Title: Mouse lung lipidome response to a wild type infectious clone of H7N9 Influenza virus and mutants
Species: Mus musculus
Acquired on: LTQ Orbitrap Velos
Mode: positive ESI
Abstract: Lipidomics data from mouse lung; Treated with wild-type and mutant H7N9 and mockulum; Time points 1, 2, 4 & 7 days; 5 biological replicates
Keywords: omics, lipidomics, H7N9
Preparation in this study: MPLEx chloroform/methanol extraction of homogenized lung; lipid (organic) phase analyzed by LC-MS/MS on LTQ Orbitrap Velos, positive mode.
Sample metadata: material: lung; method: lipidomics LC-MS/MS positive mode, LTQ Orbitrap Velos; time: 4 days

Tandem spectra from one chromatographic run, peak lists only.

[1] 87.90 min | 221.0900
102.952:2 104.968:5 116.968:4 118.984:50 132.999:3 161.031:39 179.041:12 221.088:100

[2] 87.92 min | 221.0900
119.121:5 125.104:6 133.119:8 135.156:11 160.932:33 163.122:24 164.087:9 165.086:19 175.141:24 179.008:23 184.930:6 193.131:5 203.090:100 204.128:10

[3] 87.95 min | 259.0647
127.085:16 156.946:28 174.966:7 177.153:7 183.141:7 185.169:17 199.086:28 199.892:11 201.142:14 203.131:13 213.195:12 216.983:100 241.154:77 242.228:46

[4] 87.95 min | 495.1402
259.065:100 383.141:11 439.203:22

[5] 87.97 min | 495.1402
259.021:100 435.290:4 439.214:25 477.378:9

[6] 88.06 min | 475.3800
99.137:11 141.079:24 169.154:10 239.079:15 289.214:17 303.214:16 307.207:17 321.180:13 387.297:18 417.328:11 419.286:100 439.331:11 457.333:62 458.374:13

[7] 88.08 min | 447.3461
85.099:15 99.071:14 141.057:66 148.947:6 289.034:100 307.132:26

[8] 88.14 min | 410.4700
100.127:15 216.970:100 280.242:7 311.165:8 350.398:20 351.341:13 352.271:10 353.248:7 368.269:8 369.145:9 374.318:8 375.374:7 392.327:90 393.295:55

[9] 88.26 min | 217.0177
121.102:8 135.090:7 145.115:11 154.999:31 157.118:100 158.040:21 161.081:18 173.069:55 175.097:40 175.966:32 185.080:16 189.157:19 199.073:55 200.053:20

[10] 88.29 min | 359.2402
123.067:24 136.991:11 197.118:15 211.095:21 255.215:18 259.113:12 271.228:20 285.104:25 299.157:25 301.238:16 313.308:15 317.234:18 341.313:100 342.246:68

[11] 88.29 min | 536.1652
147.065:7 149.045:67 167.055:13 221.084:12 223.063:8 225.043:8 281.051:78 299.062:100 326.966:9 341.018:9 344.976:34 359.028:13 415.037:20 417.857:14

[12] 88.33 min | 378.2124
97.071:14 99.056:15 112.989:14 115.147:12 248.199:28 318.084:24 319.086:13 320.304:15 321.160:14 332.264:11 343.190:17 359.273:22 360.293:100 361.190:54

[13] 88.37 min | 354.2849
103.071:100 175.071:69 336.345:7 337.222:29

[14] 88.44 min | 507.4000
321.245:6 407.419:6 419.329:7 433.351:6 445.544:6 447.291:41 448.314:11 449.255:15 450.046:25 461.435:17 462.334:75 471.470:10 489.439:100 490.504:13

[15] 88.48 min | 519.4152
255.206:13 313.200:10 327.219:13 387.206:12 389.270:8 403.353:9 431.367:11 445.293:17 459.443:40 461.362:23 500.710:9 501.552:100 502.382:26 503.232:14

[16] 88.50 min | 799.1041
183.963:21 605.216:18 657.641:17 669.659:17 711.572:17 737.700:19 738.727:35 739.587:91 740.546:28 741.488:16 754.890:17 780.740:81 781.709:100 782.472:19

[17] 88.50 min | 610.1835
100.112:4 149.045:18 221.084:32 239.095:14 266.999:7 281.051:16 283.263:12 285.010:37 299.062:21 344.976:5 355.070:100 400.985:14 415.036:8 418.996:8

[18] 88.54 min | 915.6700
469.320:100 785.620:4 830.508:3 855.691:6 897.170:6 897.900:11

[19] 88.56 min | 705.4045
258.983:55 469.352:100 573.465:4 575.397:4 579.441:8 617.559:4 631.469:4 645.599:11 647.498:4 687.698:15

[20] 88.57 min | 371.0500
116.968:15 159.015:3 195.036:100 268.950:9 310.997:11 329.007:12 353.044:4 371.055:6

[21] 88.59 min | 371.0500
128.985:25 147.087:22 194.971:21 241.133:18 259.145:93 268.296:10 295.006:11 310.920:18 313.098:6 329.019:100 352.303:10 353.175:46 354.283:10 355.073:52

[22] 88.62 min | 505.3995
123.154:12 217.103:10 283.013:10 375.315:10 391.369:7 417.377:14 445.200:25 446.969:32 459.454:8 460.502:15 461.478:9 486.903:24 487.546:100 497.254:14

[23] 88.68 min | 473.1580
103.075:14 116.968:15 123.041:8 181.083:6 195.036:100 209.078:9 237.083:37 255.119:8 267.121:12 281.137:5 296.942:10 341.155:10 361.157:10 417.217:22

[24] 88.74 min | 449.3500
85.071:31 86.109:15 99.045:26 141.067:84 142.089:63 143.122:16 289.163:29 290.180:100 291.135:87 308.198:28 309.162:39 389.251:30 391.301:15 431.305:96

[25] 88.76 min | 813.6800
184.001:100 628.635:10 673.600:5 728.341:4 739.646:5 753.606:9 754.714:6 755.742:8 756.850:5 777.813:3 795.639:45 796.685:8

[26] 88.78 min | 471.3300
209.105:20 270.199:25 271.276:28 281.153:19 283.121:15 330.194:23 339.025:21 341.188:18 383.279:33 397.286:17 411.125:38 413.256:26 453.293:100 454.318:29

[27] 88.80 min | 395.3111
95.076:7 109.051:7 111.035:6 151.092:14 193.190:10 251.258:7 293.276:8 307.262:10 335.258:34 337.095:7 349.322:8 359.325:24 377.284:100 378.333:22

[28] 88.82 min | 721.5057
100.112:6 123.041:7 131.830:4 146.982:5 181.083:8 184.073:100 185.076:11 290.071:5 468.437:4 483.304:5 536.228:5 540.848:4 542.466:4 651.193:4

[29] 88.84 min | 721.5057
184.038:27 433.032:16 517.351:17 533.304:24 547.484:17 559.413:22 575.424:23 597.537:26 645.365:26 647.458:24 661.545:100 677.580:16 703.544:97 704.467:32

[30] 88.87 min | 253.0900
100.112:4 108.927:42 116.968:5 126.937:11 132.963:16 150.973:4 168.984:100 179.068:5 195.036:6 195.101:4 211.031:24 217.158:3 235.167:4

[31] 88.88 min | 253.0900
123.023:4 137.098:3 151.137:3 165.094:5 168.995:9 179.072:4 193.001:16 194.991:18 197.177:5 207.112:6 209.191:3 210.950:100 217.079:12 235.116:61

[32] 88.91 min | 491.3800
329.243:9 333.208:8 361.271:7 392.407:11 403.357:25 417.319:9 431.305:42 433.235:15 435.100:16 450.192:7 455.345:15 473.332:100 474.416:16 482.906:14

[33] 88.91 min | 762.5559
100.112:73 125.000:5 184.073:100 185.077:4 439.203:4 495.266:18 551.327:9

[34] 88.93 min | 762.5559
183.953:22 607.374:10 662.847:6 663.465:100 702.615:4 743.991:3 744.666:7 745.664:6

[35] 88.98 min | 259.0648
147.093:12 156.953:24 175.072:16 189.129:8 197.155:8 198.998:57 200.060:9 201.122:8 203.238:23 215.183:24 217.110:88 227.189:14 241.125:100 242.201:45

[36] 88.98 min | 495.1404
259.065:100 383.141:11 439.203:23

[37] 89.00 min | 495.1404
259.049:100 435.323:3 439.265:19 477.379:5

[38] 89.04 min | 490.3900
123.046:11 391.270:61 402.058:9 403.238:10 430.260:25 431.348:15 432.256:18 433.261:13 445.358:19 449.880:13 455.234:22 472.421:100 473.282:49 490.394:84

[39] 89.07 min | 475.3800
99.129:12 141.090:12 239.026:11 255.201:10 289.086:22 303.116:20 307.241:11 363.208:10 387.142:12 415.282:16 417.286:15 419.250:100 457.361:50 458.339:17

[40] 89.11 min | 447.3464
85.097:17 99.121:16 141.048:73 148.979:5 289.124:100 307.182:28

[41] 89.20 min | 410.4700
97.127:5 112.998:6 217.064:100 292.144:5 311.230:6 350.252:23 351.291:15 352.207:13 353.219:5 365.323:7 369.233:8 374.418:7 392.271:57 393.316:41

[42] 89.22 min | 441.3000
251.135:18 267.099:18 269.173:31 283.201:34 295.129:20 309.203:36 311.214:41 315.224:25 353.248:29 367.166:30 381.235:62 383.264:26 423.349:100 424.327:50

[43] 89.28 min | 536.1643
149.045:57 167.055:12 221.084:13 223.063:10 239.095:5 281.051:79 299.062:100 326.966:8 341.018:11 344.976:25 359.029:16 415.037:48 417.857:12 476.870:11

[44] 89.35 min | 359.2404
197.048:3 211.057:7 213.109:4 255.047:3 271.121:11 285.152:12 299.043:11 303.220:5 315.217:4 317.086:7 318.159:3 341.199:26 342.233:14 359.243:100

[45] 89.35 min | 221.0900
102.952:1 104.968:4 116.968:2 118.984:32 132.999:2 160.927:1 161.031:30 179.041:9 221.088:100

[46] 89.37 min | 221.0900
120.989:5 123.140:8 125.111:5 132.979:8 137.179:4 147.128:6 151.170:4 161.039:28 165.209:9 175.155:12 177.171:12 179.134:21 203.114:100 204.142:13

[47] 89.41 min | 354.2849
103.082:100 175.086:69 337.252:30

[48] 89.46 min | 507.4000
95.086:75 97.101:46 100.112:57 109.101:100 111.117:66 123.117:76 137.058:40 137.132:42 151.148:60 228.904:44 243.016:71 425.061:73 447.275:59 489.476:83

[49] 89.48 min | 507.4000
335.208:6 377.317:6 419.377:10 425.085:7 433.438:12 447.329:35 448.468:10 449.780:33 461.414:16 462.361:77 471.481:10 488.698:8 489.456:100 490.415:21

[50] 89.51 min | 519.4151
123.156:9 255.219:17 311.188:10 313.138:13 327.245:12 431.343:10 445.282:21 459.303:47 461.247:30 473.488:9 483.426:13 501.385:100 502.440:22 503.265:11

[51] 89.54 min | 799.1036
184.014:25 525.500:15 539.388:14 586.805:15 657.660:21 711.688:18 738.627:32 739.668:100 740.716:66 755.653:25 756.719:22 764.115:17 780.804:68 781.794:89

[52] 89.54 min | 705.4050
100.112:6 123.042:6 137.058:5 181.083:6 184.073:52 195.099:5 197.078:6 239.122:4 259.065:100 419.289:4 453.216:7 469.329:21 501.268:4 579.357:10

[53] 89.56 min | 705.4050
183.998:6 259.055:64 469.353:100 559.466:4 573.517:3 575.455:4 579.471:9 617.485:5 631.383:4 645.516:11 647.425:6 686.934:5 687.710:14 688.608:4

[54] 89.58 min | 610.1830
149.045:46 167.055:9 221.084:54 225.043:7 239.094:26 266.999:19 281.051:36 283.263:28 285.009:100 299.062:46 344.976:17 355.069:75 400.984:30 418.995:16

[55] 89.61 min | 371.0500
116.968:15 195.036:100 268.949:9 310.997:10 329.007:12 353.043:4 371.055:5

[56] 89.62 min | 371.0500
128.971:33 146.981:26 194.968:22 241.128:33 255.166:10 259.146:100 268.237:14 311.203:16 313.088:10 329.017:95 352.267:14 353.172:40 354.281:12 355.052:52

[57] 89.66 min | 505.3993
205.100:12 405.428:15 415.174:20 417.208:20 431.294:16 443.384:21 445.355:48 447.095:45 459.497:13 469.410:14 487.359:100 488.498:25 489.150:13 496.858:19

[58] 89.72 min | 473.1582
103.075:16 116.968:17 123.042:11 181.084:8 195.036:100 209.079:11 237.083:37 255.120:10 267.120:14 296.941:13 325.164:8 341.156:9 361.157:14 417.218:23

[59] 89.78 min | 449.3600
85.098:24 99.049:18 141.096:89 142.045:77 143.109:20 289.044:41 290.065:100 291.094:89 308.257:33 309.137:28 389.231:29 391.271:20 431.326:81 432.309:17

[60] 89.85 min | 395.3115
109.009:9 123.134:8 137.112:8 151.057:12 165.124:8 193.242:10 223.065:8 307.213:9 335.272:31 337.210:11 349.261:10 359.438:22 377.255:100 378.183:12

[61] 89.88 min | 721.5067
100.106:4 100.112:4 123.041:9 181.084:6 184.073:100 185.077:11 255.121:6 686.466:5

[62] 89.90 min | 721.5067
184.109:33 479.499:15 517.380:17 533.528:22 547.583:16 559.346:16 561.443:17 597.531:23 633.656:16 647.498:38 661.544:93 663.475:25 703.703:100 704.541:30

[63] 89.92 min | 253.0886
100.112:6 108.927:70 109.101:3 116.968:9 126.937:15 132.963:22 149.133:3 150.974:5 168.984:100 179.068:6 195.036:6 195.100:5 211.031:21 235.166:3

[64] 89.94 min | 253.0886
150.988:3 168.899:6 179.026:5 193.031:13 194.953:20 197.116:4 207.200:6 210.946:100 217.160:12 235.104:55 235.991:3

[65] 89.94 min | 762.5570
100.112:76 125.000:5 184.073:100 185.077:4 439.203:3 495.265:18 551.328:10

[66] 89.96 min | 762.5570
184.011:25 607.424:7 663.482:100 702.670:3 744.820:11 745.714:6

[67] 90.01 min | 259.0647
156.931:22 163.117:6 183.053:7 189.118:8 199.213:16 201.136:9 203.153:23 203.845:6 213.179:6 215.141:6 216.996:100 231.190:8 241.206:66 242.185:45

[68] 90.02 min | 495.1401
259.065:100 383.141:11 439.203:21

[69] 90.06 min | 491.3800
329.309:8 391.322:10 403.276:28 417.249:14 429.460:14 431.386:48 432.404:10 433.365:18 435.158:15 449.811:10 455.441:13 473.379:100 474.311:26 483.226:11

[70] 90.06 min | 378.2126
94.069:28 100.112:32 109.101:33 123.081:72 125.060:37 135.117:40 171.037:30 206.787:33 247.153:39 289.246:33 342.252:25 360.284:100

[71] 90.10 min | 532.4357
371.220:11 402.335:7 433.423:23 444.404:9 445.695:8 447.258:8 458.396:7 469.429:8 474.370:10 475.317:10 497.407:9 514.476:69 515.382:100 516.376:7
